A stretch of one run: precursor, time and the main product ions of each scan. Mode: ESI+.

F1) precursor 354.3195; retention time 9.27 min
354.319 36
337.143 13
332.308 39
331.304 100
313.312 19
296.282 17
282.890 14
230.141 26
182.978 12
165.136 14
160.060 17
131.086 13
121.068 14
95.017 19

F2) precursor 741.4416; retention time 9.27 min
741.442 100
738.500 10
738.086 7
719.632 11
641.192 7
590.506 7
589.060 7
510.895 8
501.866 9
432.957 7
369.068 8
292.900 7
289.055 7
265.011 8

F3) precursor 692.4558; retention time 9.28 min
690.307 50
676.425 55
524.766 49
344.793 47
339.153 52
253.787 57
233.187 100
193.062 60
188.934 49
177.011 56
165.096 62
149.099 47
121.067 62
117.054 50

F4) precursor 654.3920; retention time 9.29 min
654.393 100
651.731 6
651.445 6
581.293 6
307.159 5
280.928 4
278.860 4
228.142 5
227.088 8
216.057 5
205.101 4
203.112 4
170.057 4
131.070 5

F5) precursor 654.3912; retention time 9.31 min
654.396 100
652.341 10
607.378 10
313.252 10
271.156 15
246.032 12
243.154 11
237.103 11
214.080 19
187.086 10
182.953 10
126.067 10
102.069 14
80.056 14

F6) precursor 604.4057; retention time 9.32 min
604.406 100
560.400 4
559.395 7
448.265 5
447.267 6
277.220 12
271.153 7
234.193 8
233.191 6
149.089 6
135.876 3
121.069 5
89.061 5
80.946 5

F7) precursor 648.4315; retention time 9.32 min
648.431 100
569.314 10
505.130 9
438.848 12
317.211 14
277.058 9
237.109 10
234.195 9
185.079 9
165.095 14
163.077 10
147.080 10
133.085 8
80.951 10

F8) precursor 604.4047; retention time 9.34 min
604.408 100
559.384 18
482.266 10
393.294 22
278.228 13
263.889 9
263.168 11
185.080 9
153.053 10
148.081 13
136.910 10
121.065 21
89.059 9
77.042 12

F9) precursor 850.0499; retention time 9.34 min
810.007 5
809.002 20
807.998 100
675.970 7
492.957 5
438.902 5
417.820 7
317.934 6
248.916 8
245.936 8
226.923 6
175.989 11
133.095 5
123.081 5

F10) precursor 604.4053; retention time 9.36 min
604.405 100
559.380 13
543.096 12
415.057 12
328.054 13
289.129 15
277.217 18
246.971 12
233.188 19
233.159 12
177.128 12
149.138 11
133.091 11
121.066 26

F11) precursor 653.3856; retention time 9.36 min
653.390 100
651.326 11
634.067 8
616.179 9
589.132 8
518.623 9
476.662 8
442.859 7
414.794 8
249.139 7
214.082 14
200.048 11
177.112 7
137.011 9

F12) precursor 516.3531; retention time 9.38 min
516.351 100
472.336 12
471.332 15
359.205 23
342.209 11
277.210 11
233.192 52
221.135 11
207.146 13
182.938 12
177.111 24
165.091 14
147.080 17
133.086 14

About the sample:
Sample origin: Mus musculus
Instrument: maXis 4G
Preparation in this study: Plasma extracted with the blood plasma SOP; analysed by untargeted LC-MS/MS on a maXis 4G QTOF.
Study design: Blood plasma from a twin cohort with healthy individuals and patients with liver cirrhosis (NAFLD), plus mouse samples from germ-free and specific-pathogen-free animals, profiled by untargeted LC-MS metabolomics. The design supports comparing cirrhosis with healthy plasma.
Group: germ-free mouse
Project: Nobel twin study blood plasma
